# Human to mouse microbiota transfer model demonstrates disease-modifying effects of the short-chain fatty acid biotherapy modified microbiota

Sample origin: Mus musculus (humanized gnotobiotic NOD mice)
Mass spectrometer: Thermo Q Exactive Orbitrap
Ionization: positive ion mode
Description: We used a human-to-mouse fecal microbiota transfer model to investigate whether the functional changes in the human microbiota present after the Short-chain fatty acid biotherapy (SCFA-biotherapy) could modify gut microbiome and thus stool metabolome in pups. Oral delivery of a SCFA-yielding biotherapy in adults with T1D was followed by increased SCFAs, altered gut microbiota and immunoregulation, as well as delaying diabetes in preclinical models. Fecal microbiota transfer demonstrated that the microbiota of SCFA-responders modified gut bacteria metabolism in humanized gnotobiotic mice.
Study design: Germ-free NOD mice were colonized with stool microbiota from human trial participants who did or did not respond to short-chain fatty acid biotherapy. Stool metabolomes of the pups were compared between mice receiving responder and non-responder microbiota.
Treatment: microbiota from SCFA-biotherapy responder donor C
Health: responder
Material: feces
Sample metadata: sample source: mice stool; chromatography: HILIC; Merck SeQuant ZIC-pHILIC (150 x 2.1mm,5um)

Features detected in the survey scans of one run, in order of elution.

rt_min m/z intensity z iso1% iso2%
5.80 166.050 1.1e6 - - -
5.81 255.087 5.5e6 - - -
5.81 310.128 4.2e6 - - -
5.81 226.108 4.1e6 - - -
5.81 380.134 3.6e6 - - -
5.81 148.097 3.0e6 - - -
5.81 233.150 2.9e6 - - -
5.81 267.134 2.9e6 - - -
5.81 232.118 2.2e6 - - -
5.81 324.143 2.2e6 - - -
5.81 298.128 2.0e6 - - -
5.81 218.103 2.0e6 - - -
5.81 315.155 1.8e6 - - -
5.81 208.097 1.7e6 - - -
5.81 201.076 1.7e6 - - -
5.81 354.155 1.6e6 - - -
5.81 231.134 1.5e6 - - -
5.81 390.188 1.5e6 - - -
5.81 326.159 1.5e6 - - -
5.81 273.124 1.4e6 - - -
5.81 302.122 1.4e6 - - -
5.81 325.092 1.3e6 - - -
5.81 359.182 1.3e6 - - -
5.81 316.137 1.2e6 - - -
5.81 245.103 1.1e6 - - -
5.83 241.071 4.3e6 - - -
5.83 266.102 4.1e6 - - -
5.83 352.138 4.0e6 1 18 -
5.83 225.124 3.3e6 - - -
5.83 280.118 2.8e6 - - -
5.83 238.108 2.7e6 - - -
5.83 244.118 2.6e6 - - -
5.83 342.154 2.5e6 - - -
5.83 269.113 2.5e6 - - -
5.83 558.452 2.4e6 - - -
5.83 322.128 2.1e6 - - -
5.83 252.087 1.9e6 - - -
5.83 278.102 1.9e6 - - -
5.83 228.087 1.9e6 - - -
5.83 296.149 1.8e6 - - -
